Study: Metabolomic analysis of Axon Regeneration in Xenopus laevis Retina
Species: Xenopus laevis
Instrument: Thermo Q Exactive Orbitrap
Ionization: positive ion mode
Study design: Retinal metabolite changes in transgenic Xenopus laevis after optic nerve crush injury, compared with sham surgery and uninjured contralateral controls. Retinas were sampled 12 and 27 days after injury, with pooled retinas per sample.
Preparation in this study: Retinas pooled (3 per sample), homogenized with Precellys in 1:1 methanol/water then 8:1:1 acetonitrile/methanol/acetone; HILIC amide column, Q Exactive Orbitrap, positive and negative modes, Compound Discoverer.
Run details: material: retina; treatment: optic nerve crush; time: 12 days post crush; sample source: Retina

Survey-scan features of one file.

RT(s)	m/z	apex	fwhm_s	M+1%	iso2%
789	141.1385	1.6e5	4	-	-
789	479.0952	1.6e5	3	-	-
789	354.2845	1.6e5	4	-	-
789	75.0941	1.6e5	5	-	-
789	150.1276	1.6e5	3	-	-
789	449.2867	1.6e5	3	31	-
789	341.2658	1.6e5	4	-	-
789	391.1928	1.5e5	4	-	-
789	106.0866	1.5e5	5	-	-
789	348.3256	1.5e5	3	37	69
789	380.2132	1.5e5	3	-	-
789	254.2839	1.4e5	3	-	-
789	158.1539	1.4e5	3	-	-
789	314.3049	1.4e5	3	-	-
789	327.2500	1.4e5	4	-	-
789	342.1013	1.4e5	4	-	-
789	108.0810	1.4e5	3	-	-
789	511.0848	1.4e5	4	-	-
789	365.1568	1.3e5	4	34	-
789	158.9640	1.3e5	3	-	-
789	437.2351	1.3e5	4	-	-
789	173.0783	1.3e5	3	-	-
789	496.0932	1.3e5	5	-	-
789	144.1382	1.3e5	4	-	-
789	174.1851	1.3e5	4	-	-
789	120.0809	1.3e5	4	-	-
789	106.0654	1.3e5	5	-	-
789	294.9386	1.3e5	3	-	-
789	132.0032	1.2e5	4	-	-
789	685.3918	1.2e5	4	-	-
789	371.2398	1.2e5	3	-	-
789	315.1774	1.2e5	4	-	-
789	355.2813	1.2e5	4	-	-
789	557.1787	1.2e5	4	32	-
789	272.2943	1.2e5	3	-	-
789	245.1356	1.2e5	4	-	-
789	453.2091	1.2e5	4	-	-
789	270.3151	1.2e5	4	-	-
789	328.2324	1.2e5	3	-	-
789	259.1513	1.1e5	4	-	-
789	322.1350	1.1e5	4	-	-
789	188.1644	1.1e5	4	-	-
789	99.0921	1.1e5	5	-	-
789	116.1436	1.1e5	3	-	-
789	409.1827	1.1e5	4	-	-
789	374.3413	1.1e5	4	-	-
789	205.1909	1.1e5	3	-	-
789	202.1799	1.1e5	4	-	-
789	389.2505	1.1e5	3	-	-
789	183.1622	1.0e5	4	-	-
789	231.1201	1.0e5	3	-	-
789	195.1226	1.0e5	4	-	-
789	118.0864	1.0e5	3	-	-
789	347.1825	1.0e5	4	-	-
789	254.1958	1.0e5	4	-	-
789	444.3312	1.0e5	3	-	-
789	278.2322	1.0e5	4	-	-
789	208.0392	9.9e4	4	-	-
789	729.4175	9.9e4	4	-	-
789	228.2684	9.9e4	4	-	-
789	373.2191	9.8e4	4	-	-
789	460.2755	9.7e4	4	-	-
789	474.2913	9.6e4	4	-	-
789	509.2870	9.5e4	4	-	-
789	169.1334	9.5e4	4	-	-
789	368.4246	9.5e4	3	-	-
789	81.9884	9.4e4	5	-	-
789	326.3777	9.3e4	4	-	-
789	389.1771	9.2e4	4	-	-
789	289.1407	9.2e4	4	-	-
789	106.0396	9.1e4	6	-	-
789	752.5150	9.0e4	4	-	-
789	136.1120	8.9e4	4	-	-
789	301.0748	8.8e4	4	-	-
789	233.2010	8.6e4	4	-	-
789	796.5408	8.6e4	4	-	-
789	126.1278	8.5e4	4	-	-
789	71.0736	8.5e4	6	-	-
789	362.9257	8.5e4	3	-	-
789	199.0009	8.3e4	5	-	-
789	405.2605	8.3e4	4	-	-
789	128.1434	8.1e4	4	-	-
789	294.2787	8.1e4	4	-	-
789	242.2839	8.1e4	4	-	-
789	441.1760	8.1e4	4	-	-
789	705.1333	7.9e4	4	-	-
789	476.3059	7.8e4	3	-	-
789	428.3364	7.8e4	4	-	-
789	155.1178	7.8e4	4	-	-
789	129.1387	7.7e4	3	-	-
789	630.2677	7.6e4	4	-	-
789	312.3620	7.6e4	4	-	-
789	122.0966	7.6e4	4	-	-
789	457.2763	7.6e4	4	-	-
790	160.1331	1.7e5	3	-	-
790	172.1694	9.3e4	4	-	-
790	321.1306	8.7e4	4	-	-
797	105.1105	1.4e6	3	4	-
797	324.1503	9.2e5	3	22	-
797	273.1665	9.1e5	3	11	-
